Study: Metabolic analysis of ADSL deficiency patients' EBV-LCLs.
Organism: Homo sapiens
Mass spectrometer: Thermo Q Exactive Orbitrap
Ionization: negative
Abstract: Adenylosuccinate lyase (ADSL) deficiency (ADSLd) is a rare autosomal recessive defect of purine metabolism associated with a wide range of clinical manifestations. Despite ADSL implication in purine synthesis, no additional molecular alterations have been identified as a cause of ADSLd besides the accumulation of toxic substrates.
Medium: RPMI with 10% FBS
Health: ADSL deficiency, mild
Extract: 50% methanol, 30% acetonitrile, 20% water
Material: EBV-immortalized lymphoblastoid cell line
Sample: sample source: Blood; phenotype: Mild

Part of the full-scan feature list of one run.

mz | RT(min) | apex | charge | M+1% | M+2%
91.022 | 12.32 | 1.7e6 | - | - | -
143.108 | 12.32 | 1.2e6 | - | - | -
174.947 | 12.35 | 2.7e6 | - | - | -
84.009 | 12.35 | 1.2e6 | 1 | 5 | -
118.952 | 12.35 | 8.1e5 | - | - | -
254.913 | 12.37 | 1.0e6 | - | - | -
168.991 | 12.39 | 3.0e6 | 1 | 4 | -
96.960 | 12.39 | 2.3e6 | - | - | -
266.968 | 12.39 | 8.9e5 | 1 | 3 | 3
194.937 | 12.41 | 8.5e5 | - | - | -
91.022 | 12.43 | 1.8e6 | - | - | -
96.960 | 12.45 | 2.3e6 | - | - | -
102.056 | 12.49 | 8.2e5 | - | - | -
96.970 | 12.51 | 3.6e7 | - | - | -
565.049 | 12.51 | 4.1e6 | 1 | 20 | 6
87.045 | 12.51 | 1.4e6 | - | - | -
143.108 | 12.51 | 1.1e6 | - | - | -
196.895 | 12.53 | 7.3e6 | 1 | 0 | 3
91.022 | 12.53 | 1.9e6 | - | - | -
89.025 | 12.53 | 1.5e6 | - | - | -
197.895 | 12.53 | 8.1e5 | - | - | -
200.986 | 12.56 | 1.9e6 | - | - | -
96.960 | 12.60 | 1.3e6 | - | - | -
94.981 | 12.64 | 5.9e6 | - | - | -
89.025 | 12.64 | 1.3e6 | - | - | -
96.970 | 12.66 | 2.7e7 | - | - | -
168.981 | 12.68 | 2.6e6 | - | - | -
90.971 | 12.72 | 1.0e6 | - | - | -
87.045 | 12.74 | 1.3e6 | - | - | -
168.981 | 12.77 | 4.0e6 | 1 | 3 | 5
94.981 | 12.79 | 5.8e6 | - | - | -
90.971 | 12.79 | 1.1e6 | - | - | -
259.023 | 12.79 | 7.4e5 | 1 | 6 | -
191.020 | 12.85 | 1.8e6 | - | - | -
84.009 | 12.85 | 1.2e6 | - | - | -
402.995 | 12.85 | 1.1e6 | 1 | 12 | -
94.981 | 12.89 | 6.1e6 | - | - | -
184.986 | 12.89 | 7.6e5 | - | - | -
91.022 | 12.98 | 1.7e6 | - | - | -
143.108 | 13.02 | 1.0e6 | - | - | -
90.971 | 13.04 | 1.3e6 | - | - | -
94.981 | 13.08 | 6.0e6 | 1 | 1 | 4
505.989 | 13.10 | 3.0e6 | 1 | 12 | 4
96.960 | 13.12 | 8.7e5 | - | - | -
90.971 | 13.14 | 1.3e6 | - | - | -
78.959 | 13.17 | 8.3e5 | - | - | -
87.045 | 13.21 | 1.3e6 | - | - | -
102.056 | 13.21 | 7.5e5 | - | - | -
78.959 | 13.23 | 8.0e5 | - | - | -
96.970 | 13.25 | 9.7e6 | - | - | -
96.960 | 13.25 | 2.3e6 | - | - | -
173.009 | 13.27 | 9.0e6 | 1 | 7 | 1
129.019 | 13.27 | 3.5e6 | 1 | 5 | -
94.981 | 13.29 | 6.2e6 | - | - | -
91.022 | 13.29 | 1.7e6 | - | - | -
84.009 | 13.29 | 1.1e6 | - | - | -
111.009 | 13.29 | 7.4e5 | 1 | 6 | -
87.045 | 13.33 | 1.3e6 | - | - | -
93.035 | 13.38 | 3.3e6 | - | - | -
143.108 | 13.38 | 1.0e6 | - | - | -
91.022 | 13.42 | 1.7e6 | - | - | -
96.960 | 13.44 | 9.2e5 | - | - | -
121.030 | 13.44 | 9.0e5 | - | - | -
94.981 | 13.46 | 6.5e6 | - | - | -
87.045 | 13.46 | 1.3e6 | - | - | -
94.981 | 13.55 | 6.4e6 | - | - | -
94.981 | 13.63 | 6.3e6 | - | - | -
84.009 | 13.67 | 1.1e6 | - | - | -
96.970 | 13.74 | 6.4e6 | - | - | -
91.022 | 13.76 | 1.7e6 | - | - | -
87.045 | 13.76 | 1.2e6 | - | - | -
94.981 | 13.82 | 6.7e6 | 1 | 1 | -
91.022 | 13.87 | 1.6e6 | - | - | -
191.020 | 13.89 | 1.6e6 | - | - | -
93.035 | 13.93 | 3.3e6 | - | - | -
143.108 | 13.93 | 9.8e5 | - | - | -
84.009 | 13.97 | 1.1e6 | - | - | -
143.108 | 13.97 | 1.0e6 | - | - | -
93.035 | 14.08 | 3.1e6 | - | - | -
90.971 | 14.19 | 1.5e6 | - | - | -
94.981 | 14.21 | 6.6e6 | - | - | -
93.035 | 14.27 | 3.3e6 | - | - | -
172.958 | 14.32 | 1.7e6 | - | - | -
87.045 | 14.40 | 1.2e6 | - | - | -
89.025 | 14.50 | 1.3e6 | - | - | -
91.022 | 14.59 | 1.6e6 | - | - | -
90.971 | 14.59 | 1.6e6 | - | - | -
94.981 | 14.61 | 6.3e6 | - | - | -
87.045 | 14.63 | 1.2e6 | - | - | -
194.906 | 14.65 | 4.0e6 | - | - | -
93.035 | 14.74 | 3.2e6 | - | - | -
91.022 | 14.74 | 1.7e6 | - | - | -
90.971 | 14.74 | 1.7e6 | - | - | -
87.045 | 14.74 | 1.2e6 | - | - | -
94.981 | 14.80 | 6.3e6 | - | - | -
143.108 | 14.80 | 9.9e5 | - | - | -
320.063 | 14.82 | 1.8e6 | 1 | 12 | 3
84.009 | 14.82 | 1.0e6 | - | - | -
87.045 | 14.84 | 1.2e6 | - | - | -
91.022 | 14.89 | 1.6e6 | - | - | -
94.981 | 14.93 | 6.4e6 | - | - | -
84.009 | 15.10 | 1.1e6 | - | - | -
93.035 | 15.27 | 3.3e6 | - | - | -
91.022 | 15.27 | 1.7e6 | - | - | -
87.045 | 15.29 | 1.2e6 | - | - | -
94.981 | 15.33 | 6.3e6 | - | - | -
94.981 | 15.48 | 6.2e6 | - | - | -
84.009 | 15.55 | 9.8e5 | - | - | -
87.045 | 15.57 | 1.3e6 | - | - | -
121.030 | 15.57 | 8.2e5 | - | - | -
94.981 | 15.65 | 6.3e6 | - | - | -
143.108 | 15.65 | 9.2e5 | - | - | -
87.045 | 15.67 | 1.2e6 | - | - | -
173.104 | 15.80 | 4.3e6 | 1 | 7 | -
93.035 | 15.82 | 3.1e6 | - | - | -
90.971 | 15.84 | 1.9e6 | - | - | -
84.009 | 15.84 | 8.9e5 | - | - | -
121.030 | 15.84 | 8.7e5 | - | - | -
94.981 | 15.95 | 6.1e6 | - | - | -
84.009 | 15.97 | 9.5e5 | - | - | -
93.035 | 16.03 | 2.8e6 | - | - | -
93.035 | 16.09 | 3.1e6 | - | - | -
90.971 | 16.12 | 1.9e6 | - | - | -
94.981 | 16.14 | 6.0e6 | - | - | -
101.061 | 16.14 | 2.1e6 | - | - | -
116.929 | 16.22 | 6.1e6 | - | - | -
144.975 | 16.22 | 7.5e5 | - | - | -
94.981 | 16.29 | 5.9e6 | - | - | -
93.035 | 16.33 | 2.9e6 | - | - | -
143.108 | 16.33 | 9.5e5 | - | - | -
87.045 | 16.39 | 1.2e6 | - | - | -
84.009 | 16.39 | 8.8e5 | - | - | -
94.981 | 16.54 | 6.1e6 | - | - | -
143.108 | 16.56 | 9.1e5 | - | - | -
143.916 | 16.65 | 1.0e6 | - | - | -
93.035 | 16.73 | 2.9e6 | - | - | -
87.045 | 16.73 | 1.2e6 | - | - | -
116.929 | 16.75 | 1.9e6 | - | - | -
144.975 | 16.80 | 7.9e5 | - | - | -
143.108 | 16.82 | 9.2e5 | - | - | -
116.929 | 16.88 | 4.8e6 | - | - | -
194.906 | 16.88 | 4.7e6 | - | - | -
90.971 | 16.88 | 2.2e6 | - | - | -
143.916 | 16.88 | 1.4e6 | - | - | -
143.108 | 16.88 | 9.2e5 | - | - | -
144.975 | 16.88 | 8.9e5 | - | - | -
123.946 | 16.88 | 7.6e5 | - | - | -
93.035 | 16.99 | 2.9e6 | - | - | -
138.020 | 16.99 | 7.4e5 | - | - | -
93.035 | 17.05 | 2.8e6 | - | - | -
87.045 | 17.05 | 1.2e6 | - | - | -
84.009 | 17.05 | 9.0e5 | - | - | -
94.981 | 17.16 | 5.7e6 | - | - | -
100.986 | 17.18 | 3.9e6 | - | - | -
143.916 | 17.20 | 1.1e6 | - | - | -
94.981 | 17.26 | 5.5e6 | - | - | -
94.981 | 17.28 | 5.4e6 | - | - | -
93.035 | 17.28 | 2.8e6 | - | - | -
87.045 | 17.28 | 1.2e6 | - | - | -
89.025 | 17.35 | 1.2e6 | - | - | -
84.009 | 17.43 | 8.9e5 | - | - | -
100.986 | 17.45 | 4.7e6 | - | - | -
87.045 | 17.45 | 1.2e6 | - | - | -
143.108 | 17.45 | 9.5e5 | - | - | -
93.035 | 17.56 | 2.8e6 | - | - | -
100.986 | 17.60 | 6.1e6 | - | - | -
94.981 | 17.75 | 5.3e6 | - | - | -
91.022 | 17.77 | 1.6e6 | - | - | -
87.045 | 17.86 | 1.2e6 | - | - | -
94.993 | 17.88 | 7.4e5 | - | - | -
87.045 | 17.92 | 1.1e6 | - | - | -
156.943 | 17.92 | 9.8e5 | - | - | -
116.929 | 17.96 | 4.7e6 | - | - | -
194.906 | 17.96 | 2.9e6 | - | - | -
96.970 | 17.96 | 1.0e6 | - | - | -
80.012 | 18.00 | 3.4e6 | - | - | -
89.024 | 18.04 | 1.1e6 | - | - | -
84.009 | 18.04 | 8.9e5 | - | - | -
80.012 | 18.09 | 4.2e6 | 1 | 2 | -
347.886 | 18.11 | 1.3e6 | 1 | 3 | -
367.882 | 18.11 | 1.1e6 | - | - | -
612.797 | 18.11 | 9.9e5 | 1 | 9 | -
484.851 | 18.11 | 7.5e5 | - | - | -
100.986 | 18.13 | 4.5e7 | 1 | 1 | 1
162.960 | 18.13 | 3.7e7 | 1 | 1 | 1
228.932 | 18.13 | 2.5e7 | 1 | 2 | 1
184.968 | 18.13 | 1.7e7 | 1 | 2 | 1
166.957 | 18.13 | 1.3e7 | 1 | 2 | 1
188.939 | 18.13 | 1.3e7 | 1 | 3 | 2
144.975 | 18.13 | 1.0e7 | - | - | -
122.968 | 18.13 | 9.9e6 | 1 | 1 | -
334.897 | 18.13 | 8.2e6 | 1 | 4 | 2
294.904 | 18.13 | 7.9e6 | 1 | 4 | 2
400.868 | 18.13 | 6.5e6 | 1 | 4 | 2
206.950 | 18.13 | 6.4e6 | 1 | 2 | 2
140.978 | 18.13 | 5.3e6 | - | - | -
268.925 | 18.13 | 4.1e6 | 1 | 3 | 2
312.915 | 18.13 | 3.3e6 | 1 | 4 | 2
272.922 | 18.13 | 2.8e6 | 1 | 4 | -
440.861 | 18.13 | 1.8e6 | 1 | 6 | 2
